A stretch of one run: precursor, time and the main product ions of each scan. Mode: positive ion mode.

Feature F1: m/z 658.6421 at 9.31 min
360.352 15
640.630 100
658.647 46

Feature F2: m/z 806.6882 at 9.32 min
88.112 3
184.071 4
495.442 2
533.423 2
535.443 1
549.490 30
550.490 4
552.511 1
575.503 18
577.517 7
603.517 3
603.548 4
691.645 2
789.652 2
806.687 100

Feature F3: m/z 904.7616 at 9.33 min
575.504 20
577.525 1
587.502 7
589.524 2
601.511 2
601.534 1
603.534 6
605.474 12
607.492 6
613.518 2
615.533 2
631.492 12
633.511 6
846.695 9
869.761 24
887.747 3
904.773 100

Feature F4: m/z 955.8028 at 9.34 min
59.062 1
184.071 1
505.341 1
587.315 1
624.511 1
681.527 1
836.609 1
872.674 1
872.713 18
873.735 1
895.701 9
897.687 2
897.732 4
920.788 1
937.777 1
955.806 100

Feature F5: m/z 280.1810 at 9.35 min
121.029 5
149.023 100
150.026 96
205.086 6
206.089 15

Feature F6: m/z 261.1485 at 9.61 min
71.957 4
98.977 45
99.976 21
141.004 38
158.997 60
159.032 30
160.032 100
200.058 7
201.061 7
219.121 8
226.108 8

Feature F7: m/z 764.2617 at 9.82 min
102.125 10
102.133 21
184.071 100
262.250 31
465.395 41
467.414 27
491.402 35
491.412 14
491.434 28
493.406 32
493.429 84
519.439 47
521.450 22
549.477 22
575.514 30

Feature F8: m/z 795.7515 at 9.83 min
494.427 7
495.431 11
496.434 8
520.442 12
521.452 35
522.458 73
523.463 100
524.465 79
547.469 5
548.476 26
549.479 53
550.484 55
551.494 19
552.496 19
577.511 7
578.512 9
778.688 9

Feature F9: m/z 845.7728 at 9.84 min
184.073 17
545.455 4
546.458 8
547.472 30
548.476 50
572.472 5
573.488 55
574.491 100
575.500 5
576.504 9
600.501 5
602.523 6
828.715 28

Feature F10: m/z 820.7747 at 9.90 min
237.221 4
519.441 9
520.444 25
521.451 37
522.460 43
523.462 41
545.457 5
546.461 14
547.470 61
548.475 100
549.477 97
573.488 12
574.491 40
575.495 50
576.507 27
577.509 32
602.522 5
603.525 11
785.691 5
803.704 31
818.110 5

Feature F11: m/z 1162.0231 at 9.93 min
630.618 10
1056.919 65
1074.927 23
1162.032 100

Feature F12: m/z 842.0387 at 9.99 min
184.073 100
521.454 5
549.469 12
570.459 7
573.487 7
577.518 5
657.575 5
661.665 7
687.634 7
794.562 6

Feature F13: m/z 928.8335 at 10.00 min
102.128 21
184.071 3
185.074 1
870.697 3
928.824 100

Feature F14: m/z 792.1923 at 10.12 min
184.071 39
262.254 49
264.262 16
519.432 25
521.453 61
547.470 100
549.497 6
575.509 32
606.536 42
606.567 27
607.561 24
612.603 48

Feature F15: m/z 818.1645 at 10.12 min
184.072 51
185.074 9
186.073 4
237.222 7
519.447 13
521.437 5
521.467 8
545.455 20
547.468 100
549.493 13
551.495 11
551.521 14
573.495 28
575.484 5
575.534 4
633.594 26
760.613 9
799.701 5
801.694 8

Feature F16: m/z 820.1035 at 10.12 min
237.221 5
521.456 40
523.472 24
547.471 83
549.486 100
575.502 51
577.518 15
803.712 11

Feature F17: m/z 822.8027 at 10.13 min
521.456 13
522.459 34
523.464 36
524.474 20
525.477 19
547.471 38
548.474 81
549.478 95
550.488 100
551.491 96
575.503 12
576.506 41
577.509 52
578.521 10
579.524 12
805.720 16
820.118 5

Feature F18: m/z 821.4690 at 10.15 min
521.456 15
522.460 21
523.471 22
524.475 28
547.471 66
548.475 85
549.486 83
550.489 100
575.503 30
576.506 50
577.518 6
578.521 11
804.719 7

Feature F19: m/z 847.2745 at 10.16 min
237.221 6
263.236 6
547.469 86
548.474 16
549.485 84
550.489 16
573.485 83
574.491 18
575.500 100
576.506 50
601.517 34
602.524 4
603.533 7
829.727 23
830.731 5

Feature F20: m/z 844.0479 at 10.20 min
184.073 100
545.454 4
547.467 24
549.493 5
572.467 4
573.490 21
573.529 7
575.526 12
601.520 8
659.599 23

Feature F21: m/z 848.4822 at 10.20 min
547.472 12
548.477 31
549.485 51
550.492 73
551.495 52
552.508 11
553.510 8
573.488 36
574.492 96
575.497 100
576.507 100
577.511 75
578.522 4
601.519 4
602.523 14
603.528 14
813.720 5
830.735 8
831.737 24

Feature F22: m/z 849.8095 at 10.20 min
548.475 13
549.482 33
550.488 51
551.495 53
552.497 43
553.511 9
554.509 7
573.486 9
574.491 40
575.496 84
576.501 100
577.510 76
578.513 70
602.525 5
603.523 11
604.529 11
814.728 5
832.737 29

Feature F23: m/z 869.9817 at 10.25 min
184.072 100
523.481 17
547.469 24
549.480 51
551.535 14
571.464 28
571.476 17
573.484 19
573.501 46
574.475 14
574.501 24
575.510 16
576.529 14
597.496 25
599.494 59
601.523 16
601.555 18
603.543 27
684.593 42
685.625 38
853.721 34
855.747 47

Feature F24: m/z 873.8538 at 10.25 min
184.073 5
261.221 12
262.224 7
263.237 9
313.274 6
339.290 5
549.489 6
550.492 14
573.487 59
574.490 76
575.502 68
576.505 88
577.518 44
578.521 59
599.502 62
600.506 87
601.519 44
602.521 64
604.538 8
838.738 24
856.747 100
870.991 10

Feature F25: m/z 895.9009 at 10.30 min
88.112 80
89.116 24
184.071 16
313.272 10
549.490 20
550.491 29
551.501 100
622.495 13
623.501 45
624.518 11
712.630 24
827.710 19
835.626 10
836.612 37
860.687 11
879.727 11

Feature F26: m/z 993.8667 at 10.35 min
88.113 11
89.119 4
163.126 6
549.495 5
550.481 5
550.518 13
551.486 16
603.574 6
680.459 9
827.712 10
848.782 16
853.711 7
853.741 22
853.762 14
880.771 3
933.696 21
933.715 17
975.840 21
976.664 12
976.698 61
976.740 22
993.853 100

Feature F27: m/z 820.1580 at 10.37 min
184.069 25
186.077 6
521.446 25
523.476 8
547.476 100
548.470 34
549.473 31
549.501 67
551.505 13
575.504 55
704.637 12

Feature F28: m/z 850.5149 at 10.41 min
549.487 14
550.492 34
551.498 36
552.507 33
553.511 24
575.505 34
576.508 100
577.512 94
578.523 35
579.526 30

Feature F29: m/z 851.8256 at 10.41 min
549.488 5
550.490 19
551.498 35
552.504 41
553.511 32
554.513 23
575.505 11
576.508 51
577.511 100
578.517 99
579.527 32
580.528 27
834.759 6

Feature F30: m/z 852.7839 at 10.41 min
550.487 2
551.493 6
552.499 8
553.505 10
554.514 7
555.519 4
576.505 6
577.510 17
578.512 26
579.519 22
580.526 7
581.531 5
606.545 1
852.786 100

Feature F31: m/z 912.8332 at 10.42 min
339.286 10
563.506 16
575.505 20
587.507 9
589.518 35
591.533 33
599.502 49
601.527 22
603.538 31
608.861 30
609.866 30
610.868 25
611.876 16
613.515 100
615.534 89
617.550 27
625.518 21
627.543 20
639.535 28
641.554 10
894.869 13
895.773 91

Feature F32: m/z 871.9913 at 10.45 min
184.072 100
185.075 7
573.492 10
574.494 10
575.508 9
576.505 5
599.499 9
600.496 11
601.519 13
686.625 5
687.636 9
854.734 6
869.942 5

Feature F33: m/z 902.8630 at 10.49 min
265.251 4
339.288 5
575.501 7
576.506 6
577.514 14
578.522 15
579.525 14
600.507 12
601.516 41
602.520 69
603.528 100
604.537 51
605.540 53
606.553 6
607.555 6
627.532 4
628.537 15
629.543 23
631.559 7
867.771 10
885.781 54
899.928 6

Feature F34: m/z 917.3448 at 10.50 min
602.523 4
603.530 4
611.882 4
612.884 54
613.891 29
614.898 3
616.532 4
617.543 4
618.554 3
619.555 3
917.349 100

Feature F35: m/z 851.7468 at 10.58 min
239.237 4
549.488 10
550.491 17
551.502 54
552.505 65
577.517 84
578.521 100
579.532 8
580.532 13
834.765 7
849.074 4

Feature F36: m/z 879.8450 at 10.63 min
576.506 6
577.515 25
578.522 67
579.526 100
580.529 79
581.541 6
582.543 4
603.535 7
604.539 35
605.542 68
606.546 60
607.556 6
608.558 5
862.787 8

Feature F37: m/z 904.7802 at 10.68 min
575.498 5
576.507 8
577.513 13
578.522 11
579.526 10
601.518 12
602.522 36
603.530 71
604.536 100
605.540 99
606.553 34
607.555 35
630.554 14
631.557 20
869.783 5
887.798 29
901.936 5

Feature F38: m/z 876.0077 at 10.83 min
184.072 4
575.502 52
576.507 100
577.518 30
578.521 32
601.519 21
602.522 48
603.532 25
604.538 39
690.650 28
858.763 11

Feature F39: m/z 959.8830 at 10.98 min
575.506 1
576.507 1
603.534 4
604.536 8
631.560 7
632.569 10
659.597 9
660.599 20
661.612 1
662.619 1
688.629 1
872.705 1
942.858 3
959.882 100

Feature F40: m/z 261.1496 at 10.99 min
98.975 100
140.000 35
158.987 46
159.026 28
160.033 37
180.107 10
226.153 33
226.193 33
242.985 11

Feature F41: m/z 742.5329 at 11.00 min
269.225 6
287.240 8
341.305 14
601.515 4
627.536 100
725.516 34
742.543 94

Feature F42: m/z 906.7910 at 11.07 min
549.487 11
577.518 77
579.533 10
605.549 100
607.564 90
633.581 86
635.597 11
889.823 5
903.950 4

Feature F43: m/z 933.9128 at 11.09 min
575.504 12
576.507 18
577.519 6
578.521 8
603.535 32
604.538 58
605.550 14
606.554 23
631.566 15
632.569 30
633.582 59
634.585 100
635.599 7
636.602 15
659.597 10
660.601 23
661.613 7
662.618 16
916.845 9
930.879 5

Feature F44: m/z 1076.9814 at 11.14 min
507.262 1
521.455 2
523.460 2
523.493 1
547.475 6
549.488 15
551.497 12
577.497 1
577.524 5
803.711 13
831.744 1
991.855 1
999.761 1
999.820 5
1029.813 1
1029.848 3
1041.823 1
1058.921 3
1059.907 2
1059.935 1
1059.980 2
1076.967 100

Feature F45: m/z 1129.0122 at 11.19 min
547.474 2
549.483 2
551.499 1
573.487 7
575.498 15
577.515 12
599.499 4
601.522 5
603.531 4
829.733 8
831.744 2
855.743 28
857.739 1
857.764 2
1111.990 5
1129.012 100

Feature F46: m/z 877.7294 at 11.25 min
576.508 6
577.519 54
578.523 100
603.533 29
604.539 62
860.783 5

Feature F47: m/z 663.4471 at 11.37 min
439.208 6
495.267 20
525.895 3
542.941 1
551.325 24
607.394 29
663.456 100

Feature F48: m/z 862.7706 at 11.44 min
549.479 1
561.560 2
562.568 8
563.502 11
563.563 8
564.573 2
565.524 2
565.581 3
575.508 5
577.518 6
588.571 1
589.518 8
589.577 3
590.585 2
591.534 3
591.598 3
603.532 2
677.628 2
775.524 1
845.752 1
845.819 1
862.779 100

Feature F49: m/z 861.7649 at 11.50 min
59.062 1
184.071 1
561.490 2
561.554 2
561.577 1
562.576 3
564.515 1
564.591 2
576.506 3
576.533 1
588.490 1
590.522 4
590.546 1
590.601 1
602.535 1
676.626 13
676.662 2
689.647 2
760.591 2
844.750 1
844.898 1
861.767 100

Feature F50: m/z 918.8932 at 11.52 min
575.505 6
603.536 14
619.602 100
621.620 20
645.617 20
647.634 17
831.584 24
836.670 5
901.863 12

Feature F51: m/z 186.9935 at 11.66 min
81.074 5
88.022 8
95.084 5
104.992 100
105.034 7
113.975 4
123.081 9
127.955 25
145.100 9
145.965 10
169.080 5
169.968 14
186.994 71

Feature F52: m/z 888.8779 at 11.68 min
561.565 3
575.504 3
589.518 11
589.590 64
591.610 3
615.611 3
617.622 15
703.653 5
703.677 3
801.539 3
871.849 4
888.875 100

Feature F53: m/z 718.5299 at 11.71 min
184.071 5
577.521 31
603.534 100
701.510 9

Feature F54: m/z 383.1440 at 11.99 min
301.140 100
383.143 10

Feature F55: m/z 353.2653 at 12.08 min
74.097 48
75.100 14
248.978 4
270.105 2
292.979 2
353.262 100

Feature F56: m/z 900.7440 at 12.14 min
184.072 6
601.519 100
603.534 48
883.773 16

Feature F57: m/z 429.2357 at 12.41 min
59.062 1
88.113 2
102.128 1
295.192 1
324.950 1
325.003 1
368.940 1
369.221 1
371.156 2
383.329 18
410.914 1
429.239 100

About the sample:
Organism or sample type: Mus musculus
Study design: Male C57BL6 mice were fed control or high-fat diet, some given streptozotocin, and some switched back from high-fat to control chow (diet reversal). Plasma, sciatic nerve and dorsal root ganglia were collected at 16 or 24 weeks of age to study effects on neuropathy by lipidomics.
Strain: C57BL/6
Time: 24 weeks of age
Treatment: control diet
Material: sciatic nerve
Title: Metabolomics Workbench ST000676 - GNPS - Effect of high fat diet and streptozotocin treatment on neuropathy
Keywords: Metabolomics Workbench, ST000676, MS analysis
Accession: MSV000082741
